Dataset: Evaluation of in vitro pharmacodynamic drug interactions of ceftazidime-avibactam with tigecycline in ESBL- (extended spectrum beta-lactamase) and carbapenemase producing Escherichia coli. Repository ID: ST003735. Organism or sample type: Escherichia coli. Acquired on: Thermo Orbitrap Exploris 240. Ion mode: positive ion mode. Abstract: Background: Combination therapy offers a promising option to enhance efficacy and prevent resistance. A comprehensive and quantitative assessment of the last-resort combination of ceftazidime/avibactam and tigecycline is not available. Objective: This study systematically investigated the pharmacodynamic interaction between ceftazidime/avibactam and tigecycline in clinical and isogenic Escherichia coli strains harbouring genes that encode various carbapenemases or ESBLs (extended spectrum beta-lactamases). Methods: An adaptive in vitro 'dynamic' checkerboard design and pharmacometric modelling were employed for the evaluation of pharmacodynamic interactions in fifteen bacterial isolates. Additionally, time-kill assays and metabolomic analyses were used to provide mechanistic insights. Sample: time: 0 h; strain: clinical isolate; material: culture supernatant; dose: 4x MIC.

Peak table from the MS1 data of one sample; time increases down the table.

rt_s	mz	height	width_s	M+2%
4	120.0654	1.4e6	6	-
4	133.0316	6.0e5	9	-
7	86.0963	3.3e6	5	-
8	118.0861	2.2e6	8	-
10	86.0963	3.5e6	7	-
11	60.0443	7.6e5	5	-
13	120.0653	1.4e6	7	-
15	90.0548	1.4e6	4	-
15	74.0599	5.6e5	15	-
16	86.0962	3.4e6	5	-
16	60.0442	7.4e5	7	-
22	132.0653	1.9e6	77	-
22	104.0704	1.1e6	14	-
22	133.0315	6.2e5	11	-
23	132.1017	5.2e6	10	-
23	86.0963	3.5e6	9	-
23	118.0860	2.3e6	12	-
23	72.0806	1.8e6	13	-
23	120.0653	1.4e6	137	-
23	60.0442	7.9e5	9	-
26	133.0315	5.7e5	11	-
28	86.0963	3.1e6	6	-
30	60.0442	7.7e5	11	-
31	104.0704	1.2e6	7	-
31	74.0599	5.4e5	8	-
32	86.0963	3.4e6	5	-
40	86.0962	3.3e6	11	-
41	708.5102	1.2e6	6	12
41	628.1940	8.8e5	7	31
42	371.1010	8.0e5	7	-
42	605.2942	6.1e5	7	-
42	508.2633	6.0e5	7	-
43	485.2893	3.9e6	6	11
43	333.2996	3.5e6	6	-
43	350.3262	2.3e6	6	9
43	502.3159	2.1e6	6	-
43	424.3629	1.2e6	6	-
43	556.4413	1.1e6	6	-
43	468.3891	1.0e6	6	-
43	512.4152	1.0e6	6	-
43	600.4674	7.2e5	6	-
43	482.4047	6.2e5	6	-
43	526.4307	6.1e5	5	-
43	394.3524	5.8e5	5	-
43	633.3257	5.5e5	8	-
43	644.4934	5.5e5	6	-
44	680.4791	3.7e6	9	11
44	543.2788	2.4e6	8	7
44	318.2400	8.8e5	5	-
44	504.3232	8.5e5	7	-
44	475.2969	6.0e5	7	-
45	415.2113	6.0e6	6	-
45	280.2632	5.4e6	6	-
45	338.3414	3.8e6	7	-
45	360.1744	2.0e6	9	-
45	536.1648	2.0e6	6	24
45	432.2380	1.0e6	6	-
45	279.2316	9.6e5	6	-
45	263.2368	6.9e5	6	-
46	326.3778	5.2e6	6	-
46	387.1929	2.9e6	6	-
46	294.2424	2.3e6	6	-
46	268.2269	2.1e6	6	-
46	312.2530	1.2e6	6	-
46	292.2269	1.2e6	6	-
46	228.1956	1.0e6	7	-
46	314.2687	8.5e5	6	-
46	252.2320	7.9e5	5	-
47	298.2737	2.2e6	5	-
47	313.2483	1.5e6	5	-
47	316.2843	8.3e5	5	-
47	310.2374	6.8e5	6	-
48	299.2326	2.2e6	6	-
48	333.2170	1.7e6	5	-
48	347.2326	1.4e6	5	-
48	341.2068	1.3e6	5	-
48	373.2331	9.8e5	4	-
48	200.1643	9.3e5	5	-
48	309.2268	9.1e5	4	-
48	472.3014	9.1e5	5	-
48	278.2475	7.5e5	5	-
48	438.2214	6.3e5	5	-
48	384.2855	5.9e5	5	-
48	186.1486	5.4e5	5	-
49	340.2227	5.3e6	4	-
49	304.2996	5.1e6	6	-
49	359.2174	2.5e6	4	-
49	327.1911	1.8e6	4	-
49	181.1333	1.0e6	5	-
49	226.1800	1.0e6	4	-
49	398.2283	7.4e5	3	-
50	227.1752	6.5e6	6	-
50	356.2541	3.1e6	3	-
50	305.1856	3.0e6	4	-
50	368.2540	2.9e6	4	-
50	354.2383	2.8e6	5	-
50	158.1173	2.6e6	6	-
50	453.3067	2.5e6	4	-
50	261.1595	1.9e6	5	-
50	297.2169	1.8e6	3	-
50	325.1755	1.6e6	4	-
50	358.3674	1.5e6	3	-
50	331.2012	1.1e6	6	-
50	301.2118	1.1e6	3	-
50	402.2381	9.3e5	3	-
50	420.2493	9.0e5	4	-
50	344.2423	6.4e5	5	-
51	427.2912	6.2e6	4	-
51	491.2858	6.2e6	4	-
51	470.2967	5.6e6	3	-
51	471.2444	5.2e6	4	-
51	539.3179	4.6e6	4	-
51	213.1595	4.2e6	4	-
51	392.2540	3.1e6	5	-
51	473.2964	3.1e6	3	-
51	489.3065	2.8e6	5	-
51	399.2598	2.7e6	5	-
51	610.3548	2.7e6	3	-
51	556.3333	2.6e6	3	-
51	452.2499	2.4e6	3	-
51	482.2967	2.3e6	3	-
51	385.1966	2.3e6	3	-
51	685.4491	2.2e6	4	-
51	657.3961	2.1e6	3	-
51	461.2425	2.1e6	3	-
51	72.0806	2.1e6	13	-
51	683.3961	2.0e6	4	-
51	445.3018	1.8e6	3	-
51	358.2696	1.7e6	10	-
51	558.3277	1.7e6	3	-
51	505.3015	1.7e6	3	-
51	596.3394	1.6e6	4	-
51	473.2753	1.5e6	4	-
51	218.2112	1.4e6	7	-
51	344.2176	1.4e6	4	-
51	697.4116	1.4e6	3	-
51	457.2651	1.3e6	7	-
51	574.3437	1.2e6	3	-
51	324.1914	1.2e6	11	-
51	554.3178	1.1e6	3	-
51	291.1700	9.6e5	13	-
51	358.2332	9.2e5	3	-
51	607.3803	9.1e5	3	-
51	471.2921	8.9e5	4	-
51	388.2537	8.5e5	3	-
51	402.2230	8.5e5	4	-
51	468.2449	8.4e5	3	-
51	525.2692	8.4e5	3	-
51	699.4642	8.3e5	3	-
51	782.5019	8.3e5	3	-
51	487.3122	8.1e5	3	-
51	287.1962	7.9e5	9	-
51	499.2758	7.6e5	3	-
51	425.2756	7.4e5	4	-
51	344.2422	7.4e5	12	-
51	386.2282	7.4e5	7	-
51	390.2020	6.9e5	11	-
51	247.1439	6.7e5	4	-
51	344.2280	6.4e5	6	-
51	455.3224	6.4e5	3	-
51	443.2496	6.2e5	16	-
51	553.2979	6.2e5	6	-
51	457.2287	6.0e5	6	-
51	414.2597	5.9e5	4	-
51	708.4278	5.6e5	5	-
51	584.3063	5.5e5	3	-
51	424.2441	5.4e5	5	-
52	257.1857	2.9e6	11	-
52	371.1809	2.7e6	5	-
52	369.1653	2.4e6	9	-
52	459.2597	2.4e6	7	-
52	229.1003	2.4e6	7	-
52	784.5533	2.0e6	4	-
52	471.2808	1.8e6	6	-
52	768.5212	1.8e6	5	-
52	489.2367	1.4e6	8	-
52	498.3025	1.2e6	4	-
52	344.2479	1.0e6	3	-
52	385.2441	9.9e5	21	-
52	423.2598	9.7e5	18	-
52	553.8008	9.6e5	5	-
52	511.2867	8.4e5	6	-
52	612.3343	6.8e5	4	-
52	443.3225	6.0e5	5	-
52	417.2164	5.3e5	7	-
53	429.2704	1.1e6	8	-
53	303.2136	1.3e6	6	-
53	376.2550	1.2e6	6	-
53	527.2816	1.0e6	9	-
54	497.2712	2.6e6	9	-
54	586.2862	9.8e5	7	-
54	403.1495	9.8e5	8	-
54	433.2421	5.7e5	11	-
55	415.2547	3.8e6	13	-
55	227.1388	2.7e6	14	-
55	411.2598	1.8e6	16	-
55	120.0806	1.5e6	28	-
55	364.1838	8.9e5	9	-
55	440.2498	8.3e5	9	-
55	397.2440	5.8e5	15	-
55	293.6469	5.7e5	7	-
56	463.2885	2.2e6	9	-
56	479.2969	2.0e6	14	-
56	270.1922	1.8e6	14	-
56	371.2284	1.1e6	17	-
56	193.1697	6.5e5	13	-
56	179.1540	5.6e5	12	-
56	657.4168	5.4e5	14	-
56	165.1384	5.3e5	10	-
57	255.1700	2.7e6	10	-
57	191.1541	2.3e6	11	-
57	374.1742	2.1e6	10	-
57	374.2282	1.9e6	18	-
57	350.1740	1.8e6	19	-
57	259.1649	1.3e6	7	-
57	213.1232	1.2e6	22	-
57	321.1805	1.1e6	7	-
57	261.1267	1.0e6	12	-
57	360.1914	9.8e5	20	-
57	355.1496	9.2e5	9	-
57	380.1579	7.5e5	7	-
57	243.1489	7.1e5	7	-
57	378.2131	6.8e5	19	-
57	328.1865	6.8e5	8	-
58	166.0860	4.2e6	77	-
58	376.1861	2.6e6	7	-
58	471.2445	2.2e6	7	-
58	485.2601	2.2e6	4	-
58	340.1864	1.6e6	6	-
58	261.1229	1.5e6	15	-
58	584.3282	1.4e6	6	-
58	479.2624	1.3e6	9	-
58	225.1232	9.7e5	12	-
58	360.1583	8.8e5	7	-
58	416.2581	7.6e5	10	-
58	183.1126	7.3e5	22	-
58	686.4517	7.0e5	6	-
58	675.4639	6.2e5	12	-
58	312.1914	5.7e5	10	-
59	332.2176	4.4e6	19	-
59	683.4689	3.4e6	6	-
59	782.5371	2.5e6	6	-
59	318.2019	2.2e6	15	-
59	683.4324	1.8e6	13	-
59	660.4727	1.4e6	11	-
59	380.1941	1.1e6	8	-
59	756.5213	9.3e5	8	-
59	449.2729	8.6e5	13	-
59	769.5241	8.0e5	8	-
59	343.2355	5.9e5	8	-
59	345.2511	5.4e5	6	-
59	468.2445	5.2e5	7	-
60	247.1108	1.4e6	11	-
60	780.5212	1.1e6	6	-
60	316.1288	9.5e5	10	-
60	295.1106	9.2e5	6	-
60	151.1228	8.6e5	17	-
60	412.2226	7.9e5	7	-
60	211.1075	6.7e5	24	-
60	441.2339	5.3e5	13	-
61	366.2358	5.4e6	11	-
61	181.0969	4.5e6	6	39
61	586.3800	3.3e6	9	-
61	382.2098	3.1e6	10	-
61	489.2735	3.0e6	6	-
61	360.2125	2.8e6	13	-
61	199.1802	2.5e6	8	-
61	364.2201	1.5e6	9	-
61	385.1966	1.5e6	7	-
61	754.5056	1.3e6	9	-
61	185.1646	1.2e6	11	-
61	86.0947	1.1e6	9	-
61	707.4664	1.1e6	6	-
61	588.3418	1.1e6	6	-
61	173.1282	7.4e5	18	-
61	183.1490	7.3e5	16	-
61	228.4169	7.0e5	19	-
61	414.2345	6.7e5	14	-
61	586.3258	6.6e5	5	-
61	201.1595	6.4e5	5	-
61	572.3104	5.5e5	13	-
61	715.4220	5.4e5	4	-
61	342.2523	5.3e5	5	-
62	669.4533	5.8e6	6	-
62	588.4321	5.2e6	5	8
62	510.3279	4.1e6	8	-
62	491.2859	3.7e6	7	-
62	655.4377	3.5e6	6	-
62	199.1075	3.4e6	22	-
62	242.1861	3.3e6	22	-
62	289.1542	3.3e6	6	-
62	657.4536	3.2e6	11	-
62	659.4693	3.1e6	15	-
62	330.2383	2.6e6	8	-
62	376.2225	2.5e6	7	-
62	461.2729	2.0e6	12	-
62	709.4822	1.6e6	6	-
62	693.4511	1.2e6	6	-
62	572.4009	1.1e6	14	-
62	532.3099	1.1e6	10	-
62	620.3641	1.0e6	5	-
62	408.2489	1.0e6	6	-
62	445.3016	9.8e5	7	-
62	477.2466	9.0e5	9	-
62	766.5057	8.7e5	6	-
62	622.4163	8.3e5	6	-
62	473.2962	7.6e5	6	-
62	337.2229	7.6e5	12	-
62	169.0969	6.4e5	23	-
62	548.2832	6.0e5	9	-
62	574.4168	5.8e5	7	-
62	679.4359	5.4e5	11	-
63	394.2333	2.1e6	16	-
63	350.2045	2.1e6	11	-
63	681.4511	1.1e6	10	-
63	246.1826	9.8e5	7	-
63	201.1231	9.7e5	19	-
63	740.4902	9.4e5	6	-
63	385.2806	8.5e5	10	-
63	665.4198	7.2e5	6	-
63	315.2103	7.1e5	20	-
63	346.2333	5.5e5	19	-
64	643.4377	3.1e6	10	-
64	245.1781	9.9e5	13	-
64	263.1424	8.4e5	34	-
65	326.2070	3.5e6	23	-
65	336.1914	1.2e6	27	-
65	333.2212	6.9e5	22	-
66	314.2071	3.3e6	23	-
66	199.1439	2.5e6	20	-
66	560.4008	2.0e6	11	-
66	338.2046	2.0e6	17	-
66	631.4380	1.1e6	11	-
66	366.1786	1.1e6	18	-
66	171.1490	9.4e5	23	-
66	88.1119	7.1e5	11	-
66	641.4220	5.7e5	12	-
68	120.0806	1.4e6	24	-
68	354.1785	1.2e6	32	-
68	544.3698	7.7e5	14	-
71	154.0860	1.6e6	7	-
73	155.0813	1.4e6	21	-
81	166.0860	3.3e6	4	-
85	251.1567	5.8e5	16	-
86	354.2383	1.0e6	5	-
86	245.1888	9.2e5	6	-
87	332.3307	6.5e6	29	-
87	341.2068	6.0e5	5	-
87	373.2329	5.3e5	5	-
88	340.2227	4.8e6	5	-
88	370.2697	4.1e6	6	-
88	297.2169	1.5e6	5	-
89	252.1473	1.0e6	18	-
89	283.2012	5.7e5	5	-
89	400.2802	5.5e5	6	-
90	304.2995	3.1e6	30	-
90	359.2172	1.3e6	6	-
90	327.1910	1.2e6	6	-
90	603.3955	7.5e5	5	-
90	381.1991	6.7e5	5	-
90	397.1731	5.5e5	4	-
90	301.2118	1.9e6	6	-
90	333.3341	1.7e6	31	-
91	154.0860	4.1e6	16	-
91	356.2539	3.8e6	4	-
91	195.1125	2.1e6	5	-
91	365.1855	1.5e6	5	-
91	172.0966	5.8e5	38	-
91	313.1542	5.7e5	6	-
92	144.1017	5.7e6	4	-
92	331.2012	5.1e6	4	-
92	325.1754	3.0e6	4	-
92	287.1961	2.9e6	5	-
92	467.3222	2.0e6	5	-
92	363.2275	1.9e6	5	-
92	357.2015	1.6e6	4	-
92	386.2645	1.2e6	5	-
92	335.1962	9.3e5	4	-
92	349.2118	9.1e5	5	-
92	112.1119	8.6e5	4	-
92	239.1487	6.8e5	6	-
92	395.1576	6.4e5	4	-
92	315.1731	5.9e5	3	-
92	388.2225	5.4e5	4	-
93	192.1017	5.7e6	4	-
93	191.1541	5.4e6	4	-
93	261.1230	5.1e6	4	-
93	213.1232	4.5e6	5	-
93	243.1701	3.7e6	4	-
93	311.1598	2.2e6	4	-
93	453.3067	2.2e6	4	-
93	165.1384	2.0e6	3	-
93	273.1807	1.9e6	5	-
93	202.0861	1.9e6	3	-
93	130.1588	1.8e6	3	-
93	294.1809	1.7e6	4	-
93	359.1597	1.6e6	3	-
93	321.1805	1.5e6	5	-
93	312.1914	1.5e6	5	-
93	370.2333	1.4e6	5	-
